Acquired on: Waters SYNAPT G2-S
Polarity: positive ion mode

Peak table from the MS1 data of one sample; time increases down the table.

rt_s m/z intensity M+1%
685 271.187 1.0e3 -
685 200.863 6.6e2 -
685 333.152 6.0e2 -
685 274.171 4.9e2 -
685 776.795 3.5e2 -
685 167.080 3.4e2 -
685 210.086 2.5e2 -
685 818.777 2.5e2 -
685 312.257 2.2e2 -
685 710.800 2.0e2 -
688 125.107 1.5e3 -
688 218.108 6.9e2 -
688 469.385 5.7e2 -
688 178.134 4.7e2 -
688 259.117 3.8e2 -
688 588.805 3.5e2 -
688 349.181 3.3e2 -
688 193.134 3.3e2 -
688 164.144 3.3e2 -
688 313.165 3.1e2 -
688 692.833 2.9e2 -
688 396.871 2.8e2 -
688 279.192 2.6e2 -
688 208.114 2.1e2 -
693 171.100 1.3e3 -
693 509.321 1.1e3 -
693 289.068 4.7e2 -
693 149.107 4.5e2 -
693 150.977 4.4e2 -
693 376.216 3.7e2 -
693 221.163 3.4e2 -
693 766.757 3.4e2 -
693 327.249 3.2e2 -
693 336.841 2.5e2 -
693 235.131 2.3e2 -
693 151.097 2.3e2 -
696 443.304 7.5e2 -
696 187.094 6.1e2 -
696 425.132 4.3e2 -
696 153.102 4.0e2 -
696 190.134 3.7e2 -
696 724.784 3.3e2 -
696 743.524 3.0e2 -
701 373.120 1.0e3 18
701 637.963 8.2e2 -
701 182.058 7.8e2 -
701 326.378 6.7e2 -
701 285.130 6.6e2 -
701 152.082 4.1e2 -
701 137.071 4.1e2 -
701 389.095 3.9e2 -
701 120.081 3.0e2 -
701 133.086 3.0e2 -
701 834.747 2.7e2 -
701 163.087 2.0e2 -
705 357.146 2.0e3 20
705 124.923 4.8e2 -
705 329.231 2.9e2 -
705 441.107 2.9e2 -
705 181.095 2.8e2 -
705 336.128 2.7e2 -
705 409.269 2.6e2 -
705 252.873 2.4e2 -
705 335.218 2.3e2 -
709 243.120 1.3e3 -
709 136.076 3.0e2 -
709 166.134 2.9e2 -
709 388.393 2.5e2 -
709 232.168 2.0e2 -
713 317.120 2.3e3 19
713 290.070 4.5e2 -
713 658.791 3.7e2 -
713 192.149 3.3e2 -
713 258.137 3.0e2 -
713 672.763 2.7e2 -
713 202.134 2.3e2 -
713 207.124 2.2e2 -
713 465.172 2.2e2 -
716 582.858 9.5e2 -
716 152.118 6.6e2 -
716 139.123 5.7e2 -
716 355.151 5.0e2 -
716 326.375 5.0e2 -
716 180.113 4.5e2 -
716 273.131 3.6e2 -
716 614.810 3.5e2 -
716 377.209 3.4e2 -
716 259.094 3.1e2 -
716 150.091 3.0e2 -
716 250.179 3.0e2 -
716 191.119 2.9e2 -
716 243.928 2.7e2 -
716 399.246 2.4e2 -
716 309.205 2.4e2 -
721 485.299 6.7e2 -
721 165.102 4.6e2 -
721 382.315 4.1e2 -
721 313.161 3.5e2 -
721 845.709 3.4e2 -
721 175.085 3.1e2 -
721 192.175 2.3e2 -
721 815.705 2.0e2 -
721 448.888 2.0e2 -
721 789.600 2.0e2 -
724 301.162 1.1e3 -
724 530.849 6.0e2 -
724 136.087 5.1e2 -
724 153.114 4.5e2 -
724 178.159 3.8e2 -
724 445.167 3.3e2 -
724 199.094 2.4e2 -
729 669.460 7.0e2 -
729 108.081 5.5e2 -
729 167.118 4.4e2 -
729 174.084 4.0e2 -
729 192.138 3.7e2 -
729 350.264 3.6e2 -
729 181.111 2.5e2 -
729 684.192 2.3e2 -
729 846.698 2.3e2 -
732 350.252 4.1e2 -
732 818.770 3.3e2 -
732 134.096 3.2e2 -
732 803.647 2.8e2 -
732 255.058 2.7e2 -
737 245.137 4.9e2 -
737 401.142 3.4e2 -
737 293.171 3.3e2 -
737 217.130 3.2e2 -
737 221.075 3.1e2 -
737 164.144 2.8e2 -
737 677.471 2.8e2 -
737 609.256 2.3e2 -
737 445.163 1.9e2 -
741 633.108 1.5e3 -
741 566.881 4.9e2 -
741 259.152 4.4e2 -
741 135.092 4.2e2 -
741 299.183 2.9e2 -
741 556.859 2.3e2 -
741 338.341 2.3e2 -
741 345.186 1.8e2 -
744 333.095 7.9e2 -
744 109.076 7.8e2 -
744 366.139 5.3e2 -
744 165.048 3.0e2 -
744 353.209 2.8e2 -
744 726.779 2.2e2 -
744 261.147 1.6e2 -
749 123.092 1.4e3 -
749 462.864 1.1e3 -
749 315.177 9.9e2 -
749 150.102 7.3e2 -
749 274.169 4.1e2 -
749 317.136 3.4e2 -
749 318.126 3.3e2 -
749 808.746 1.8e2 -
752 122.096 1.6e3 14
752 521.378 1.3e3 -
752 761.569 6.8e2 -
752 144.081 6.0e2 -
752 151.123 4.7e2 -
752 745.593 4.2e2 -
752 787.575 3.7e2 77
752 831.677 3.2e2 -
752 120.081 3.2e2 -
752 167.091 3.1e2 -
752 167.079 3.1e2 -
752 203.129 3.1e2 -
752 184.111 2.9e2 -
752 124.075 2.5e2 -
757 761.561 6.9e2 38
757 139.098 5.2e2 -
757 289.070 3.2e2 -
757 257.099 3.1e2 -
757 430.391 2.5e2 -
757 562.797 2.3e2 -
760 138.103 1.3e3 -
760 258.279 7.3e2 -
760 130.065 6.0e2 -
760 280.097 4.2e2 -
760 362.147 3.6e2 -
760 299.108 3.0e2 -
760 782.734 2.9e2 -
760 400.217 2.5e2 -
760 145.104 2.2e2 -
765 705.129 2.2e3 39
765 331.208 8.9e2 33
765 705.499 4.9e2 -
765 165.101 3.8e2 -
765 303.108 3.3e2 -
765 207.097 2.7e2 -
769 332.330 1.3e3 23
769 136.112 9.2e2 -
769 175.133 5.6e2 -
769 325.268 3.6e2 -
769 114.091 3.1e2 -
769 141.102 3.1e2 -
772 111.092 1.0e3 -
772 354.283 6.7e2 -
